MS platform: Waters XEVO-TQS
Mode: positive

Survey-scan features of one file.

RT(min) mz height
0.27 240.138 2.3e7
0.29 240.394 2.3e7
0.32 513.801 2.4e7
0.36 240.330 2.5e7
0.36 327.394 2.5e7
0.38 834.162 2.2e7
0.40 487.749 2.4e7
0.44 585.301 2.6e7
0.46 834.034 2.4e7
0.48 715.302 2.6e7
0.55 585.173 2.5e7
0.55 686.563 2.3e7
0.59 686.691 2.2e7
0.61 833.778 2.5e7
0.65 757.483 2.6e7
0.65 734.376 2.6e7
0.65 833.842 2.6e7
0.65 240.394 2.5e7
0.65 240.266 2.3e7
0.67 712.550 2.8e7
0.70 513.801 2.8e7
0.70 536.269 2.4e7
0.78 686.499 2.2e7
0.82 694.756 2.3e7
0.84 833.202 2.4e7
0.86 240.330 2.7e7
0.89 535.693 2.5e7
0.91 535.757 2.6e7
0.93 487.749 2.6e7
0.95 240.266 2.8e7
0.95 584.981 2.4e7
0.95 833.714 2.3e7
0.97 240.202 2.5e7
0.99 715.302 2.5e7
0.99 686.563 2.4e7
1.01 694.692 2.7e7
1.03 694.820 2.4e7
1.05 833.842 2.5e7
1.14 686.435 2.8e7
1.14 834.034 2.7e7
1.14 327.394 2.5e7
1.16 833.778 2.6e7
1.16 757.483 2.5e7
1.16 585.045 2.4e7
1.16 833.714 2.3e7
1.18 585.237 2.5e7
1.18 612.377 2.4e7
1.18 585.109 2.4e7
1.20 585.301 2.8e7
1.22 715.302 2.3e7
1.24 734.376 2.5e7
1.28 388.336 2.1e7
1.29 388.464 2.2e7
1.35 831.794 2.8e7
1.35 759.339 2.8e7
1.37 759.467 2.7e7
1.37 759.531 2.7e7
1.37 760.235 2.6e7
1.37 760.299 2.5e7
1.37 612.313 2.3e7
1.37 832.562 2.2e7
1.37 832.690 2.2e7
1.37 833.842 2.2e7
1.37 833.138 2.2e7
1.37 833.778 2.2e7
1.39 759.595 3.1e7
1.39 832.882 2.4e7
1.39 536.141 2.4e7
1.39 686.435 2.2e7
1.39 536.205 2.2e7
1.39 686.499 2.0e7
1.41 831.730 2.6e7
1.41 833.202 2.3e7
1.41 612.377 2.3e7
1.43 535.949 2.7e7
1.43 832.242 2.6e7
1.43 832.754 2.4e7
1.43 535.757 2.4e7
1.45 536.013 2.7e7
1.45 831.602 2.7e7
1.45 832.178 2.6e7
1.45 536.077 2.5e7
1.45 833.010 2.5e7
1.45 535.821 2.4e7
1.45 759.403 2.4e7
1.45 714.534 2.0e7
1.49 515.914 3.2e7
1.50 487.813 3.0e7
1.50 388.016 2.6e7
1.50 515.978 2.3e7
1.52 487.749 4.4e7
1.52 513.801 3.9e7
1.52 459.839 3.5e7
1.52 388.080 3.0e7
1.52 388.208 3.0e7
1.52 388.336 2.9e7
1.54 388.272 3.2e7
1.54 388.144 2.7e7
1.54 388.464 2.6e7
1.54 387.888 2.6e7
